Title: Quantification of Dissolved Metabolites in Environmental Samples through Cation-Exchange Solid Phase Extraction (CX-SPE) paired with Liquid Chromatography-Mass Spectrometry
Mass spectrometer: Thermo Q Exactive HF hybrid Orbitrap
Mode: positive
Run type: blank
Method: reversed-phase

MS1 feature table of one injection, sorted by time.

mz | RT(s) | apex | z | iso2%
288.160 | 308 | 8.6e4 | - | -
155.053 | 308 | 9.3e4 | - | -
379.132 | 309 | 2.1e5 | 1 | -
213.160 | 309 | 1.7e5 | - | -
111.985 | 309 | 8.5e4 | - | -
102.041 | 309 | 6.9e4 | - | -
150.091 | 310 | 3.1e5 | 1 | -
212.165 | 310 | 9.1e4 | - | -
133.101 | 311 | 5.9e4 | - | -
328.100 | 311 | 3.3e5 | 1 | -
471.355 | 312 | 1.1e5 | - | -
147.044 | 312 | 7.7e4 | - | -
183.989 | 312 | 6.4e4 | - | -
236.181 | 313 | 5.2e4 | - | -
111.021 | 313 | 3.8e5 | - | -
161.565 | 313 | 1.2e5 | - | -
231.047 | 313 | 6.4e4 | - | -
182.078 | 313 | 5.8e4 | - | -
147.062 | 314 | 6.0e4 | - | -
153.127 | 315 | 5.9e4 | - | -
179.107 | 315 | 3.4e5 | 1 | -
350.082 | 316 | 1.9e5 | - | -
211.079 | 316 | 7.4e4 | - | -
102.533 | 316 | 3.0e5 | - | -
216.096 | 316 | 1.5e5 | - | -
214.110 | 317 | 9.0e4 | - | -
316.155 | 317 | 8.0e4 | - | -
202.144 | 317 | 6.2e4 | - | -
238.180 | 318 | 8.1e4 | - | -
102.028 | 318 | 7.9e4 | - | -
102.092 | 318 | 1.7e5 | - | -
156.060 | 318 | 7.2e4 | - | -
244.133 | 318 | 7.9e4 | - | -
256.154 | 319 | 1.8e5 | - | -
105.034 | 319 | 1.6e5 | - | -
211.097 | 319 | 3.4e5 | - | -
183.988 | 319 | 6.2e4 | - | -
166.052 | 319 | 6.0e4 | - | -
198.004 | 320 | 6.3e4 | - | -
201.112 | 320 | 5.3e4 | - | -
272.128 | 320 | 5.0e4 | - | -
350.082 | 320 | 2.1e5 | 1 | -
245.067 | 320 | 9.9e4 | - | -
121.101 | 321 | 1.1e5 | - | -
235.076 | 321 | 1.0e5 | - | -
202.180 | 321 | 6.7e4 | - | -
223.001 | 321 | 4.9e4 | - | -
102.533 | 321 | 3.2e5 | - | -
102.028 | 321 | 1.0e5 | - | -
180.091 | 321 | 5.6e4 | - | -
159.578 | 321 | 1.2e5 | - | -
221.060 | 321 | 8.6e4 | - | -
300.112 | 322 | 9.6e4 | - | -
183.989 | 322 | 6.0e4 | - | -
123.097 | 323 | 9.3e4 | - | -
463.230 | 323 | 6.3e4 | - | -
302.115 | 324 | 5.4e4 | - | -
162.091 | 324 | 4.9e4 | - | -
214.069 | 324 | 8.8e4 | - | -
183.989 | 324 | 6.8e4 | - | -
191.164 | 325 | 3.2e5 | 1 | -
236.222 | 325 | 1.4e5 | - | -
167.070 | 325 | 6.6e4 | - | -
213.146 | 325 | 2.4e5 | 1 | -
196.550 | 325 | 5.0e4 | - | -
102.533 | 326 | 3.3e5 | - | -
223.000 | 326 | 5.3e4 | - | -
383.128 | 326 | 7.4e4 | - | -
230.118 | 327 | 6.3e4 | - | -
266.175 | 327 | 6.1e4 | - | -
238.144 | 327 | 5.8e4 | - | -
210.113 | 327 | 5.6e4 | - | -
188.128 | 327 | 1.3e5 | - | -
183.989 | 328 | 7.4e4 | - | -
102.533 | 329 | 3.1e5 | - | -
184.133 | 329 | 3.1e5 | 1 | -
209.108 | 330 | 1.8e5 | - | -
191.070 | 330 | 1.2e5 | - | -
228.139 | 330 | 1.2e5 | - | -
328.100 | 330 | 1.1e5 | - | -
105.034 | 331 | 1.5e5 | - | -
232.154 | 331 | 1.3e5 | - | -
254.136 | 331 | 8.0e4 | - | -
183.989 | 331 | 7.6e4 | - | -
163.075 | 331 | 1.1e5 | - | -
181.086 | 331 | 8.5e4 | - | -
196.170 | 331 | 6.2e4 | - | -
147.081 | 331 | 5.4e4 | - | -
171.560 | 331 | 5.3e4 | - | -
175.076 | 331 | 2.1e5 | - | -
155.107 | 332 | 1.7e5 | - | -
167.576 | 332 | 1.3e5 | - | -
183.988 | 333 | 6.5e4 | - | -
274.201 | 333 | 5.6e4 | - | -
125.096 | 334 | 8.3e4 | - | -
143.107 | 334 | 8.0e4 | - | -
225.091 | 334 | 5.5e4 | - | -
183.989 | 335 | 7.2e4 | - | -
308.128 | 335 | 6.7e4 | - | -
188.564 | 336 | 3.8e5 | - | -
177.091 | 336 | 6.8e4 | - | -
296.141 | 336 | 6.2e4 | - | -
102.533 | 336 | 3.4e5 | - | -
183.988 | 336 | 7.2e4 | - | -
339.158 | 337 | 6.3e4 | - | -
286.144 | 337 | 4.9e4 | - | -
170.064 | 337 | 6.6e4 | - | -
183.989 | 338 | 7.0e4 | - | -
258.149 | 339 | 1.6e5 | - | -
138.092 | 339 | 7.8e4 | - | -
105.034 | 340 | 8.2e4 | - | -
162.091 | 341 | 2.1e5 | 1 | -
214.110 | 341 | 8.0e4 | - | -
102.092 | 342 | 1.6e5 | - | -
205.144 | 342 | 9.2e4 | - | -
223.000 | 342 | 5.6e4 | - | -
227.125 | 342 | 4.9e4 | - | -
453.344 | 342 | 9.5e4 | - | -
255.102 | 343 | 8.4e4 | - | -
216.096 | 343 | 1.4e5 | - | -
102.092 | 344 | 1.6e5 | - | -
264.102 | 344 | 6.4e4 | - | -
183.138 | 345 | 5.2e4 | - | -
346.175 | 346 | 8.6e4 | - | -
312.160 | 346 | 6.6e4 | - | -
124.112 | 346 | 1.9e5 | - | -
102.092 | 346 | 1.7e5 | - | -
188.128 | 346 | 1.2e5 | - | -
102.028 | 346 | 8.8e4 | - | -
151.112 | 346 | 7.9e4 | - | -
109.065 | 347 | 8.5e4 | - | -
166.123 | 347 | 8.9e4 | - | -
102.533 | 347 | 3.7e5 | - | -
183.989 | 347 | 8.9e4 | - | -
101.980 | 347 | 5.3e4 | - | -
102.092 | 347 | 1.4e5 | - | -
223.000 | 348 | 5.5e4 | - | -
183.989 | 348 | 7.1e4 | - | -
117.070 | 348 | 6.8e4 | - | -
160.076 | 348 | 5.9e4 | - | -
233.111 | 348 | 5.4e4 | - | -
218.157 | 349 | 1.3e5 | - | -
201.150 | 349 | 7.4e4 | - | -
171.138 | 349 | 4.9e4 | - | -
421.093 | 351 | 6.0e4 | - | -
102.028 | 351 | 7.4e4 | - | -
183.989 | 351 | 6.9e4 | - | -
102.092 | 352 | 1.7e5 | - | -
174.092 | 353 | 1.2e5 | - | -
288.217 | 353 | 1.4e5 | - | -
180.138 | 353 | 6.5e4 | - | -
183.989 | 354 | 6.9e4 | - | -
352.212 | 354 | 5.1e4 | - | -
156.991 | 354 | 1.5e5 | - | -
167.107 | 355 | 8.9e4 | - | -
183.989 | 356 | 7.9e4 | - | -
183.989 | 357 | 6.6e4 | - | -
162.091 | 358 | 1.4e5 | - | -
177.091 | 358 | 1.4e5 | - | -
284.128 | 358 | 1.2e5 | - | -
212.165 | 358 | 8.0e4 | - | -
151.075 | 359 | 1.3e5 | - | -
183.989 | 359 | 6.5e4 | - | -
498.402 | 360 | 6.9e4 | - | -
141.030 | 360 | 1.4e5 | - | -
475.326 | 360 | 1.0e5 | 1 | -
199.988 | 360 | 3.7e5 | - | -
283.165 | 360 | 3.1e5 | 1 | -
305.147 | 360 | 1.9e5 | 1 | -
191.045 | 360 | 1.0e5 | - | -
102.028 | 360 | 8.0e4 | - | -
172.170 | 360 | 5.9e4 | - | -
374.160 | 364 | 7.7e4 | - | -
175.075 | 364 | 7.5e4 | - | -
421.093 | 364 | 7.2e4 | - | -
466.078 | 364 | 6.6e4 | - | -
221.074 | 365 | 1.6e5 | 1 | -
181.090 | 366 | 1.2e5 | - | -
204.139 | 366 | 1.3e5 | 1 | -
102.092 | 367 | 1.7e5 | - | -
200.563 | 367 | 1.5e5 | - | -
164.552 | 367 | 1.4e5 | - | -
149.060 | 367 | 3.3e5 | - | -
287.071 | 367 | 1.8e5 | 1 | -
121.029 | 367 | 1.2e5 | - | -
333.076 | 367 | 8.9e4 | - | -
174.092 | 367 | 7.7e4 | - | -
287.034 | 367 | 6.2e4 | - | -
328.097 | 367 | 6.2e4 | - | -
185.065 | 367 | 5.2e4 | - | -
364.071 | 368 | 5.0e4 | - | -
328.061 | 368 | 5.0e4 | - | -
240.139 | 368 | 5.5e4 | - | -
195.138 | 368 | 5.0e4 | - | -
213.037 | 369 | 8.4e4 | - | -
191.107 | 369 | 7.0e4 | - | -
195.084 | 369 | 1.1e5 | - | -
214.070 | 369 | 7.2e4 | - | -
199.988 | 370 | 3.5e5 | 1 | -
422.143 | 370 | 9.5e4 | - | -
163.039 | 371 | 1.6e5 | - | -
236.165 | 371 | 1.8e5 | 1 | -
206.081 | 371 | 1.3e5 | - | -
183.989 | 371 | 6.7e4 | - | -
213.091 | 372 | 1.7e5 | - | -
199.988 | 372 | 3.5e5 | - | -
223.002 | 372 | 5.1e4 | - | -
102.028 | 373 | 9.2e4 | - | -
270.113 | 373 | 5.2e4 | - | -
233.201 | 373 | 1.6e5 | - | -
225.094 | 374 | 6.5e4 | - | -
212.128 | 374 | 8.5e4 | - | -
183.988 | 374 | 7.8e4 | - | -
166.086 | 375 | 7.7e4 | - | -
183.989 | 376 | 7.4e4 | - | -
139.112 | 377 | 1.3e5 | - | -
185.117 | 377 | 1.1e5 | - | -
162.068 | 377 | 2.3e5 | - | -
203.128 | 377 | 2.2e5 | 1 | -
182.581 | 377 | 1.7e5 | - | -
323.128 | 377 | 1.6e5 | - | -
282.102 | 377 | 9.4e4 | - | -
235.076 | 377 | 9.4e4 | - | -
121.101 | 377 | 5.7e4 | - | -
361.197 | 377 | 6.4e4 | - | -
360.191 | 377 | 6.0e4 | - | -
101.980 | 377 | 5.0e4 | - | -
205.123 | 378 | 3.5e5 | 1 | -
213.999 | 378 | 7.8e4 | - | -
209.154 | 378 | 6.7e4 | - | -
149.096 | 379 | 2.0e5 | 1 | -
114.039 | 379 | 9.3e4 | - | -
189.091 | 380 | 1.5e5 | - | -
423.089 | 380 | 8.1e4 | - | -
175.075 | 380 | 5.8e4 | - | -
216.160 | 381 | 1.1e5 | - | -
157.122 | 381 | 5.8e4 | - | -
198.149 | 381 | 1.9e5 | - | -
102.027 | 381 | 1.3e5 | - | -
183.989 | 381 | 7.8e4 | - | -
296.141 | 382 | 1.1e5 | - | -
180.138 | 382 | 7.4e4 | - | -
195.084 | 382 | 5.1e4 | - | -
422.097 | 382 | 2.7e5 | - | -
167.549 | 382 | 1.6e5 | - | -
181.054 | 382 | 2.1e5 | 2 | -
167.999 | 382 | 1.0e5 | - | -
195.042 | 382 | 6.1e4 | - | -
200.074 | 383 | 2.7e5 | - | -
255.159 | 383 | 1.5e5 | - | -
147.081 | 383 | 5.4e4 | - | -
102.092 | 384 | 1.5e5 | - | -
209.077 | 384 | 1.3e5 | - | -
163.075 | 384 | 9.3e4 | - | -
156.991 | 385 | 1.6e5 | - | -
177.091 | 385 | 8.4e4 | - | -
202.180 | 385 | 8.2e4 | - | -
184.818 | 385 | 1.2e5 | - | -
153.993 | 385 | 5.8e4 | - | -
205.086 | 385 | 5.2e4 | - | -
152.995 | 386 | 2.1e5 | - | -
194.118 | 386 | 1.9e5 | 1 | -
101.985 | 386 | 1.4e5 | - | -
110.519 | 386 | 7.6e4 | - | -
186.019 | 386 | 7.3e4 | - | -
111.538 | 386 | 5.5e4 | - | -
196.017 | 386 | 3.4e5 | - | -
247.178 | 386 | 2.9e5 | 1 | -
171.035 | 386 | 2.7e5 | - | -
194.975 | 386 | 1.4e5 | - | -
152.036 | 386 | 9.1e4 | - | -
182.033 | 386 | 7.9e4 | - | -
109.042 | 386 | 7.7e4 | - | -
169.017 | 386 | 5.8e4 | - | -
233.132 | 386 | 5.6e4 | - | -
280.993 | 386 | 5.3e4 | - | -
203.121 | 386 | 5.2e4 | - | -
171.006 | 386 | 2.6e5 | - | -
193.615 | 386 | 2.4e5 | - | -
209.043 | 386 | 2.1e5 | - | -
185.024 | 386 | 2.1e5 | - | -
157.029 | 386 | 1.8e5 | - | -
137.988 | 386 | 1.6e5 | - | -
166.065 | 386 | 1.3e5 | - | -
222.999 | 386 | 1.2e5 | - | -
309.149 | 386 | 1.1e5 | - | -
165.113 | 386 | 7.2e4 | - | -
350.175 | 386 | 6.5e4 | - | -
103.034 | 386 | 6.5e4 | - | -
181.015 | 386 | 5.4e4 | - | -
102.092 | 386 | 1.9e5 | - | -
125.038 | 386 | 1.9e5 | - | -
91.028 | 386 | 1.2e5 | - | -
178.991 | 386 | 1.0e5 | - | -
195.994 | 386 | 9.3e4 | - | -
173.603 | 386 | 8.6e4 | - | -
283.275 | 386 | 6.6e4 | - | -
250.090 | 386 | 5.4e4 | - | -
166.991 | 386 | 4.9e4 | - | -
109.023 | 387 | 3.3e5 | - | -
156.991 | 387 | 1.6e5 | - | -
113.036 | 387 | 1.1e5 | - | -
165.070 | 387 | 5.8e4 | - | -
166.159 | 387 | 5.4e4 | - | -
111.541 | 387 | 3.0e5 | - | -
155.991 | 387 | 8.2e4 | - | -
215.070 | 387 | 6.3e4 | - | -
357.189 | 387 | 5.3e4 | - | -
199.988 | 387 | 3.5e5 | - | -
199.030 | 387 | 3.4e5 | - | -
192.976 | 387 | 2.3e5 | - | -
183.524 | 387 | 1.8e5 | - | -
124.041 | 387 | 1.6e5 | - | -
184.819 | 387 | 1.6e5 | - | -
223.001 | 387 | 1.1e5 | - | -
201.131 | 387 | 9.8e4 | - | -
158.986 | 387 | 8.2e4 | - | -
94.547 | 387 | 8.1e4 | - | -
226.086 | 387 | 7.1e4 | - | -
211.985 | 387 | 5.3e4 | - | -
117.139 | 387 | 5.0e4 | - | -
240.069 | 388 | 6.0e4 | - | -
141.984 | 388 | 5.6e4 | - | -
144.043 | 388 | 5.1e4 | - | -
424.212 | 388 | 4.9e4 | - | -
132.531 | 388 | 8.1e4 | - | -
312.943 | 388 | 6.6e4 | - | -
102.092 | 388 | 1.5e5 | - | -
99.988 | 388 | 5.7e4 | - | -
171.138 | 389 | 5.9e4 | - | -
124.044 | 389 | 5.8e4 | - | -
266.885 | 389 | 5.3e4 | - | -
251.070 | 389 | 8.4e4 | - | -
254.081 | 390 | 7.8e4 | - | -
356.186 | 390 | 2.0e5 | - | -
151.075 | 390 | 1.3e5 | - | -
161.096 | 390 | 5.1e4 | - | -
183.989 | 391 | 7.2e4 | - | -
189.091 | 391 | 1.8e5 | 1 | -
169.122 | 391 | 9.2e4 | - | -
102.041 | 391 | 1.3e5 | - | -
165.091 | 391 | 9.6e4 | - | -
271.097 | 391 | 5.4e4 | - | -
382.057 | 392 | 6.3e4 | - | -
201.037 | 392 | 5.4e4 | - | -
185.042 | 392 | 4.9e4 | - | -
254.118 | 393 | 6.2e4 | - | -
211.076 | 393 | 1.4e5 | - | -
438.083 | 393 | 1.1e5 | - | -
223.001 | 393 | 5.6e4 | - | -
268.882 | 394 | 5.2e4 | - | -
227.107 | 395 | 6.6e4 | - | -
159.081 | 396 | 1.9e5 | - | -
230.085 | 397 | 1.2e5 | - | -
197.154 | 397 | 7.5e4 | - | -
199.988 | 398 | 3.2e5 | - | -
210.205 | 398 | 1.2e5 | - | -
193.068 | 398 | 8.8e4 | - | -
180.138 | 399 | 7.2e4 | - | -
102.092 | 400 | 1.5e5 | - | -
253.086 | 400 | 1.5e5 | - | -
202.180 | 400 | 7.9e4 | - | -
176.107 | 401 | 1.6e5 | - | -
209.100 | 401 | 6.8e4 | - | -
188.564 | 401 | 3.8e5 | - | -
158.154 | 402 | 3.0e5 | 1 | -
188.107 | 402 | 2.3e5 | 1 | -
195.533 | 402 | 1.9e5 | 2 | -
274.090 | 402 | 1.1e5 | - | -
169.009 | 402 | 9.6e4 | - | -
234.113 | 402 | 7.4e4 | - | -
101.980 | 403 | 5.6e4 | - | -
130.522 | 403 | 5.0e4 | - | -
183.989 | 403 | 7.5e4 | - | -
206.102 | 403 | 5.9e4 | - | -
188.564 | 404 | 3.7e5 | - | -
163.112 | 404 | 1.5e5 | - | -
171.138 | 404 | 8.8e4 | - | -
153.128 | 405 | 9.0e4 | - | -
183.988 | 405 | 6.4e4 | - | -
135.117 | 405 | 5.1e4 | - | -
102.092 | 405 | 1.6e5 | - | -
102.028 | 405 | 1.3e5 | - | -
222.091 | 405 | 8.5e4 | - | -
260.149 | 406 | 1.8e5 | - | -
200.107 | 406 | 1.1e5 | - | -
192.138 | 406 | 7.3e4 | - | -
183.989 | 406 | 5.9e4 | - | -
155.994 | 406 | 1.4e5 | - | -
102.092 | 407 | 1.5e5 | - | -
190.123 | 408 | 6.2e4 | - | -
187.127 | 408 | 3.1e5 | 1 | -
305.207 | 408 | 1.0e5 | - | -
183.989 | 409 | 7.5e4 | - | -
342.207 | 409 | 6.6e4 | - | -
102.041 | 410 | 9.7e4 | - | -
94.546 | 410 | 1.2e5 | - | -
111.021 | 410 | 3.6e5 | - | -
102.092 | 411 | 1.5e5 | - | -
135.096 | 411 | 1.1e5 | - | -
